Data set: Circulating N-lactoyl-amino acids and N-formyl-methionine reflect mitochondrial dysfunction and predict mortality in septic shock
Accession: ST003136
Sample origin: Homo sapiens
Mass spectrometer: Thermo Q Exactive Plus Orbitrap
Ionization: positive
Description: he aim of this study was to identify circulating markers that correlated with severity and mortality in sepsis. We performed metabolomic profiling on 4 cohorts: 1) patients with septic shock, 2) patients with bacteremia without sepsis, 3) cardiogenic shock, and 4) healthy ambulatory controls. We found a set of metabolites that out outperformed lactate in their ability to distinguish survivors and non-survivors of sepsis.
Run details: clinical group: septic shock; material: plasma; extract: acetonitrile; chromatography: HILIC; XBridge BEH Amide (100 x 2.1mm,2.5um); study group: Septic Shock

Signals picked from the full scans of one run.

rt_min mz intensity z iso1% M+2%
6.40 158.916 2.1e5 - - -
6.40 128.950 1.0e5 - - -
6.40 76.076 8.2e4 - - -
6.40 256.300 8.0e4 - - -
6.40 486.865 7.3e4 - - -
6.40 464.883 6.6e4 - - -
6.40 246.079 6.0e4 - - -
6.40 570.847 6.0e4 - - -
6.40 400.903 4.9e4 - - -
6.42 171.169 7.3e5 1 8 -
6.42 257.074 7.1e5 1 9 -
6.42 279.056 2.6e5 - - -
6.42 257.062 2.1e5 - - -
6.42 349.172 1.6e5 - - -
6.42 108.056 1.1e5 - - -
6.42 276.191 5.8e4 - - -
6.42 141.066 5.8e4 - - -
6.42 306.166 4.9e4 - - -
6.44 157.074 2.0e5 - - -
6.44 301.038 1.3e5 - - -
6.44 288.004 9.4e4 - - -
6.44 213.123 7.5e4 - - -
6.44 323.020 7.1e4 - - -
6.44 82.052 6.7e4 - - -
6.44 279.044 6.6e4 - - -
6.44 232.129 6.5e4 - - -
6.44 153.159 5.9e4 - - -
6.47 349.111 4.7e5 1 13 -
6.47 100.112 1.9e5 - - -
6.47 365.085 1.5e5 - - -
6.47 191.066 1.4e5 - - -
6.47 399.127 1.1e5 - - -
6.47 208.048 6.7e4 - - -
6.47 132.102 6.5e4 - - -
6.47 329.031 5.9e4 - - -
6.47 144.102 5.9e4 - - -
6.47 245.113 5.9e4 - - -
6.47 290.884 5.8e4 - - -
6.47 89.042 4.5e4 - - -
6.49 147.113 6.9e5 1 6 -
6.49 194.033 3.9e5 - - -
6.51 346.020 6.8e5 - - -
6.51 74.096 2.9e5 - - -
6.51 365.203 2.5e5 - - -
6.51 145.097 2.3e5 - - -
6.51 204.913 2.2e5 - - -
6.51 368.002 1.4e5 - - -
6.51 371.223 1.1e5 - - -
6.51 224.095 6.7e4 - - -
6.51 299.135 6.2e4 - - -
6.51 90.091 5.5e4 - - -
6.53 84.044 6.0e5 - - -
6.53 116.071 5.8e5 1 7 -
6.53 284.870 5.2e5 - - -
6.53 157.061 4.2e5 - - -
6.53 88.076 4.2e5 - - -
6.53 161.128 4.2e5 - - -
6.53 194.118 2.5e5 1 14 -
6.53 171.076 2.3e5 - - -
6.53 132.077 2.2e5 - - -
6.53 371.187 2.2e5 - - -
6.53 125.071 2.1e5 - - -
6.53 320.035 2.0e5 - - -
6.53 375.187 1.7e5 - - -
6.53 337.153 1.4e5 - - -
6.53 166.916 9.7e4 - - -
6.53 97.040 9.5e4 - - -
6.53 73.076 8.0e4 - - -
6.53 99.067 7.3e4 - - -
6.53 166.086 7.3e4 - - -
6.53 285.120 6.7e4 - - -
6.53 182.081 6.6e4 - - -
6.53 154.061 6.5e4 - - -
6.53 120.011 6.0e4 - - -
6.53 101.035 5.8e4 - - -
6.53 168.096 5.7e4 - - -
6.53 135.080 5.6e4 - - -
6.53 310.132 5.5e4 - - -
6.53 87.055 5.4e4 - - -
6.53 136.062 5.1e4 - - -
6.53 115.095 5.1e4 - - -
6.53 120.056 4.8e4 - - -
6.55 137.983 1.0e6 - - -
6.55 133.028 7.0e5 - - -
6.55 555.053 6.7e5 1 21 14
6.55 382.837 6.6e5 - - -
6.55 364.171 5.5e5 - - -
6.55 247.093 5.1e5 - - -
6.55 435.017 4.9e5 - - -
6.55 307.114 4.7e5 1 18 -
6.55 183.965 4.5e5 - - -
6.55 257.933 4.5e5 - - -
6.55 413.035 3.8e5 1 27 -
6.55 317.056 3.5e5 - - -
6.55 240.906 3.1e5 - - -
6.55 286.104 3.0e5 - - -
6.55 456.998 2.8e5 1 21 -
6.55 238.092 2.8e5 - - -
6.55 263.088 2.8e5 - - -
6.55 217.082 2.6e5 - - -
6.55 241.070 2.4e5 2 30 -
6.55 236.090 2.4e5 - - -
6.55 274.092 2.3e5 1 21 -
6.55 134.045 2.2e5 - - -
6.55 86.059 2.2e5 - - -
6.55 252.977 2.1e5 - - -
6.55 111.055 2.0e5 - - -
6.55 292.102 1.9e5 - - -
6.55 264.884 1.9e5 - - -
6.55 144.934 1.8e5 - - -
6.55 88.039 1.7e5 - - -
6.55 337.142 1.7e5 1 20 -
6.55 106.050 1.6e5 - - -
6.55 279.119 1.4e5 - - -
6.55 454.156 1.3e5 - - -
6.55 497.830 1.1e5 - - -
6.55 311.124 1.1e5 - - -
6.55 91.054 1.1e5 - - -
6.55 617.781 1.1e5 - - -
6.55 518.760 9.5e4 - - -
6.55 89.035 9.0e4 - - -
6.55 742.685 8.1e4 - - -
6.55 497.095 8.1e4 - - -
6.55 135.096 7.9e4 - - -
6.55 123.055 7.9e4 - - -
6.55 219.098 7.7e4 - - -
6.55 194.102 7.6e4 - - -
6.55 214.090 7.2e4 - - -
6.55 250.038 6.6e4 - - -
6.55 437.014 6.5e4 - - -
6.55 146.027 6.3e4 - - -
6.55 314.147 6.1e4 - - -
6.55 100.039 6.0e4 - - -
6.55 330.599 5.8e4 - - -
6.55 327.008 5.5e4 - - -
6.55 127.087 5.3e4 - - -
6.57 143.118 1.3e6 1 8 -
6.57 278.862 4.0e5 - - -
6.57 158.913 3.2e5 - - -
6.57 144.982 2.4e5 - - -
6.57 192.050 2.1e5 - - -
6.57 162.076 2.0e5 - - -
6.57 398.811 1.9e5 - - -
6.57 278.098 1.8e5 1 30 -
6.57 377.881 1.7e5 - - -
6.57 152.071 1.3e5 - - -
6.57 149.056 9.8e4 - - -
6.57 146.980 9.7e4 - - -
6.57 612.825 7.8e4 - - -
6.57 250.988 7.4e4 - - -
6.57 98.071 7.1e4 - - -
6.57 674.915 7.1e4 - - -
6.57 122.071 6.4e4 - - -
6.57 266.106 5.8e4 - - -
6.57 280.858 5.0e4 - - -
6.59 231.098 1.4e5 - - -
6.59 262.176 1.4e5 - - -
6.59 363.223 9.3e4 - - -
6.59 144.066 6.5e4 - - -
6.61 84.044 5.6e5 - - -
6.61 75.055 4.1e5 - - -
6.61 407.214 3.5e5 - - -
6.61 180.088 2.8e5 - - -
6.61 180.894 2.3e5 - - -
6.61 350.156 2.0e5 - - -
6.61 120.066 1.2e5 - - -
6.61 336.140 1.0e5 - - -
6.61 214.032 9.4e4 - - -
6.61 72.081 8.4e4 - - -
6.61 115.050 7.2e4 - - -
6.61 247.129 7.0e4 - - -
6.61 117.066 5.9e4 - - -
6.61 172.072 5.8e4 - - -
6.63 128.954 1.2e6 - - -
6.63 122.081 9.9e5 - - -
6.63 124.087 5.4e5 - - -
6.63 114.066 5.2e5 - - -
6.63 365.174 3.6e5 - - -
6.63 104.071 2.5e5 - - -
6.63 144.928 2.3e5 - - -
6.63 93.065 1.7e5 - - -
6.63 171.090 1.3e5 - - -
6.63 90.055 9.6e4 - - -
6.63 119.090 8.3e4 - - -
6.63 128.071 8.0e4 - - -
6.63 146.081 4.8e4 - - -
6.65 351.159 7.6e5 - - -
6.67 143.082 1.1e6 - - -
6.67 88.038 7.9e5 - - -
6.67 75.947 5.1e5 - - -
6.67 203.103 2.6e5 - - -
6.67 133.068 2.4e5 - - -
6.67 158.092 2.4e5 - - -
6.67 127.050 2.0e5 - - -
6.69 73.399 4.3e5 - - -
6.69 70.065 2.2e5 - - -
6.70 88.039 1.1e6 - - -
6.70 73.273 1.0e6 - - -
6.70 146.044 5.7e5 - - -
6.70 313.144 4.2e5 - - -
